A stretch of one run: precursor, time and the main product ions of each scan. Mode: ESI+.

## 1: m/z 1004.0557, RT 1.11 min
LARGE [>30%]: 788.144,844.085,943.979
MEDIUM [5-30%]: 138.083,307.264,810.495,842.611,846.081,857.624,920.786,944.173,944.953,962.060,965.860

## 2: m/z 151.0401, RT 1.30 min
LARGE [>30%]: 116.932,134.942
MEDIUM [5-30%]: 140.934

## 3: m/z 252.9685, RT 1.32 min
LARGE [>30%]: 125.098,138.968,140.920,164.980,166.954,167.925,193.916,198.928,216.943,234.951,236.948
MEDIUM [5-30%]: 148.949,158.925,208.927

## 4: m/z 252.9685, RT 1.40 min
LARGE [>30%]: 198.930,217.935,234.950
MEDIUM [5-30%]: 70.960,112.928,138.964,156.980,161.979,183.911,185.924,200.937,216.940,234.980,239.936

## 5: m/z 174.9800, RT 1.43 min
LARGE [>30%]: 106.962,138.951,156.966,158.967,169.932,174.978
MEDIUM [5-30%]: 87.934,105.949,120.078,120.950,140.901,140.957,160.108,168.966

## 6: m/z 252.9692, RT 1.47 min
LARGE [>30%]: 81.024,125.939,158.926,168.927,174.982,198.933,216.937,217.943,234.952
MEDIUM [5-30%]: 118.938,136.921,160.896,164.975,235.972

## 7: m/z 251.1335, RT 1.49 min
LARGE [>30%]: 198.930,216.939,234.947
MEDIUM [5-30%]: 116.930,120.950,137.105,156.983,179.983,182.945,193.005,196.941,208.921,230.930,235.951

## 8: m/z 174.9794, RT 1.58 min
LARGE [>30%]: 109.074,116.941,116.972,118.945,120.950,138.954,139.951,140.960,142.988,144.085,155.004,156.966,158.971,160.090

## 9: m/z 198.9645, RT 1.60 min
LARGE [>30%]: 106.988,116.939,119.053,129.056,134.944,138.950,140.953,144.927,156.963,157.961,158.971,174.967,175.981,176.982

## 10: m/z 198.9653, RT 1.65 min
LARGE [>30%]: 138.953,174.973
MEDIUM [5-30%]: 116.926,120.953,121.955,131.071,134.939,139.946,141.969,145.018,148.956,156.964,158.979,176.983

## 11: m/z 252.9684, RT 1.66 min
LARGE [>30%]: 96.939,110.074,174.987,196.924,198.927,216.946,217.949,225.949,234.946
MEDIUM [5-30%]: 138.968,191.934,198.968,216.922,218.934

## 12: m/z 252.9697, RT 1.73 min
LARGE [>30%]: 75.969,180.943,183.913,198.930,216.936,218.938,234.952,236.948
MEDIUM [5-30%]: 117.966,121.108,149.133,178.919,199.910,235.951

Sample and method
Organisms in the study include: Acropora, Porites
MS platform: maXis
Material: coral or algae tissue disc
Setting: Starbuck island
Transect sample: E
Method: maXis qTOF positive mode
Extract: 70% methanol
Title: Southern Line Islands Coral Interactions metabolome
